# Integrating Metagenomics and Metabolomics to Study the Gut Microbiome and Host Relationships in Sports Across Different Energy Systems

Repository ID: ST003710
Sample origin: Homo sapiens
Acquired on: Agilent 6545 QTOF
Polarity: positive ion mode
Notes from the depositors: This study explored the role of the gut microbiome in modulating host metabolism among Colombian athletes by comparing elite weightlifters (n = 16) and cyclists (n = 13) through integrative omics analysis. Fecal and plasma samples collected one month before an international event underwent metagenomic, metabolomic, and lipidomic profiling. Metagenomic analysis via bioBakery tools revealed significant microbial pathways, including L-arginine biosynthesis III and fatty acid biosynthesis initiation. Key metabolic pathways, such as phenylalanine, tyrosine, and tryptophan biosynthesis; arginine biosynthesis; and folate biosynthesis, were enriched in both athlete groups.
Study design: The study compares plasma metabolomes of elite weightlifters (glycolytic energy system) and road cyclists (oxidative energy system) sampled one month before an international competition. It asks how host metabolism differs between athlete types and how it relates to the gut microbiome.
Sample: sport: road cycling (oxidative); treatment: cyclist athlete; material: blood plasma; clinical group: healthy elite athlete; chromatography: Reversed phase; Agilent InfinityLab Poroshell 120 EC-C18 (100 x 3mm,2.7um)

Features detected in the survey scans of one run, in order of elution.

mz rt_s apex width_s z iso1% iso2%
789.664 955 4.2e3 10 - - -
219.175 955 4.2e3 8 - - -
824.612 955 3.4e3 49 - - -
778.575 955 3.0e3 24 - - -
97.101 955 3.0e3 11 - - -
860.612 955 2.9e3 15 - - -
776.566 955 2.8e3 38 - - -
156.138 955 2.6e3 6 - - -
441.298 955 2.4e3 17 - - -
593.478 955 2.1e3 7 - - -
846.635 955 2.0e3 23 - - -
824.652 955 2.0e3 8 - - -
842.607 955 1.9e3 5 - - -
857.719 955 1.8e3 48 - - -
565.406 956 6.4e3 8 1 42 -
821.590 956 5.2e3 34 - - -
360.324 956 4.4e3 8 - - -
835.657 956 3.9e3 9 - - -
303.305 956 3.5e3 13 - - -
240.233 956 3.1e3 11 - - -
723.594 956 2.8e3 7 - - -
170.154 956 2.7e3 7 - - -
69.070 956 2.7e3 10 - - -
268.265 956 2.7e3 13 - - -
135.117 956 2.7e3 11 - - -
728.563 956 2.6e3 30 - - -
768.688 956 2.3e3 7 - - -
813.547 956 2.1e3 15 - - -
802.668 956 2.1e3 51 - - -
111.117 956 2.1e3 21 - - -
296.296 956 1.8e3 7 - - -
822.632 957 4.5e3 117 1 68 -
198.186 957 3.2e3 12 - - -
114.091 957 3.1e3 11 - - -
212.201 957 3.0e3 8 - - -
254.249 957 2.9e3 11 - - -
748.581 957 2.5e3 12 - - -
770.692 957 1.8e3 8 - - -
133.102 957 1.8e3 14 - - -
100.076 957 1.6e3 7 - - -
813.734 957 1.5e3 9 - - -
740.565 958 2.5e3 10 - - -
800.570 958 2.0e3 10 - - -
727.613 958 1.7e3 5 - - -
85.941 959 2.3e3 28 - - -
107.086 959 2.2e3 18 - - -
775.258 959 1.5e3 6 3 203 -
557.456 960 3.5e3 9 - - -
848.647 960 2.2e3 68 - - -
865.517 960 1.5e3 5 - - -
753.559 961 3.2e3 7 - - -
825.515 961 2.0e3 11 - - -
900.502 961 1.6e3 18 - - -
862.509 962 3.3e3 118 - - -
279.094 962 2.5e3 12 - - -
789.677 962 2.2e3 6 - - -
767.631 962 1.7e3 4 - - -
756.649 962 1.5e3 9 - - -
700.524 963 4.8e3 6 - - -
550.630 963 4.4e3 20 - - -
743.612 963 2.7e3 11 - - -
755.585 963 1.7e3 13 - - -
612.557 964 3.9e3 5 - - -
700.562 964 1.6e3 5 - - -
284.296 965 6.2e3 4 - - -
433.368 965 3.5e3 4 - - -
491.372 965 2.6e3 6 - - -
778.583 965 2.4e3 23 - - -
283.264 965 2.0e3 20 - - -
738.542 965 1.9e3 23 - - -
815.623 965 1.9e3 9 - - -
791.613 965 1.7e3 20 - - -
631.482 965 1.4e3 7 - - -
740.556 966 4.1e3 34 - - -
747.609 966 3.7e3 67 - - -
720.555 966 3.0e3 149 - - -
800.577 966 2.5e3 14 - - -
844.622 966 2.4e3 51 - - -
779.580 966 2.2e3 9 - - -
150.027 966 2.1e3 13 - - -
770.514 966 2.1e3 17 - - -
920.466 966 2.0e3 20 - - -
730.663 966 1.9e3 5 - - -
876.571 966 1.9e3 14 - - -
922.474 966 1.5e3 42 - - -
854.571 967 7.4e3 7 1 48 -
752.561 967 7.3e3 99 - - -
814.564 967 4.6e3 11 - - -
800.545 967 4.5e3 57 - - -
656.496 967 4.3e3 5 - - -
822.592 967 3.8e3 8 - - -
816.623 967 3.7e3 25 - - -
614.600 967 3.5e3 7 1 55 -
447.346 967 3.2e3 8 - - -
805.616 967 3.0e3 26 - - -
842.602 967 2.9e3 5 - - -
420.320 967 2.9e3 24 - - -
754.597 967 2.6e3 10 - - -
831.633 967 2.4e3 12 - - -
852.685 967 2.2e3 120 - - -
735.613 967 2.1e3 10 - - -
749.551 967 2.0e3 12 - - -
597.510 967 1.9e3 6 - - -
850.610 967 1.8e3 40 - - -
880.716 967 1.6e3 8 - - -
838.630 968 7.1e3 151 - - -
858.599 968 6.4e3 36 1 64 -
575.468 968 5.2e3 6 - - -
753.581 968 5.1e3 9 - - -
593.479 968 4.9e3 5 - - -
184.087 968 4.4e3 22 - - -
579.498 968 3.2e3 11 - - -
121.028 968 2.9e3 30 - - -
561.488 968 2.7e3 32 - - -
749.528 968 2.0e3 14 - - -
768.670 968 2.0e3 10 - - -
899.495 968 1.9e3 24 - - -
551.633 968 1.9e3 25 - - -
402.359 968 1.7e3 14 - - -
718.576 969 4.2e3 16 - - -
754.571 969 3.5e3 16 - - -
591.461 969 2.0e3 19 - - -
849.625 969 1.9e3 7 - - -
803.535 969 1.8e3 10 - - -
612.469 970 6.1e3 4 - - -
825.615 970 2.7e3 58 - - -
799.638 970 1.9e3 13 - - -
772.690 970 1.8e3 6 - - -
740.522 971 3.7e3 109 - - -
823.634 971 2.5e3 45 - - -
774.531 971 2.4e3 9 - - -
677.560 972 4.3e3 27 1 50 -
77.941 972 1.8e3 18 - - -
870.540 972 1.8e3 10 - - -
819.567 972 1.7e3 15 - - -
336.327 973 1.5e3 16 - - -
773.651 974 3.2e3 42 - - -
623.453 974 3.2e3 4 - - -
800.613 974 2.9e3 120 - - -
339.365 974 2.4e3 9 - - -
135.117 974 2.0e3 22 - - -
899.499 974 1.7e3 14 - - -
793.559 975 7.2e3 7 - - -
568.444 975 5.6e3 4 - - -
452.396 975 2.5e3 19 - - -
732.665 975 1.9e3 15 - - -
803.545 975 1.8e3 12 - - -
298.380 975 1.8e3 6 - - -
263.237 975 1.7e3 5 - - -
879.703 975 1.7e3 12 - - -
399.251 975 1.7e3 35 - - -
97.102 975 1.5e3 7 - - -
830.684 975 1.5e3 6 - - -
753.564 976 3.6e3 105 - - -
441.321 976 2.9e3 6 - - -
519.404 976 2.5e3 4 - - -
177.112 976 2.2e3 34 - - -
706.539 976 2.1e3 35 - - -
435.369 976 2.0e3 7 - - -
844.616 976 2.0e3 13 - - -
738.544 976 1.7e3 9 - - -
495.405 977 4.7e3 4 - - -
590.454 977 2.8e3 19 - - -
826.669 977 2.0e3 19 - - -
779.583 977 1.7e3 4 - - -
624.237 977 1.7e3 28 - - -
794.059 977 1.6e3 8 - - -
524.418 978 6.3e3 4 - - -
601.440 978 6.3e3 5 2 54 -
523.436 978 5.4e3 5 - - -
748.530 978 3.9e3 119 - - -
297.083 979 4.4e3 8 - - -
552.198 979 3.9e3 6 1 52 -
615.460 979 2.6e3 6 - - -
372.102 979 2.2e3 10 - - -
826.593 979 2.0e3 11 - - -
758.315 979 1.7e3 9 - - -
612.165 980 6.6e3 7 - - -
284.295 980 6.1e3 4 - - -
575.467 980 5.7e3 7 - - -
593.478 980 4.1e3 14 - - -
614.162 980 2.7e3 4 - - -
766.630 980 2.4e3 6 - - -
803.671 980 1.9e3 14 - - -
212.238 980 1.3e3 11 - - -
339.379 980 1.3e3 6 - - -
819.570 981 2.1e3 27 - - -
579.495 981 2.0e3 7 - - -
256.301 981 1.8e3 5 - - -
393.321 981 1.8e3 10 - - -
720.583 981 1.6e3 11 - - -
838.220 981 1.4e3 7 - - -
750.544 982 5.8e3 107 - - -
741.562 982 2.5e3 15 - - -
725.602 982 2.2e3 6 - - -
505.426 982 1.8e3 7 - - -
304.333 982 1.7e3 35 - - -
480.391 983 5.6e3 4 - - -
804.604 983 2.4e3 8 - - -
503.409 983 2.3e3 18 - - -
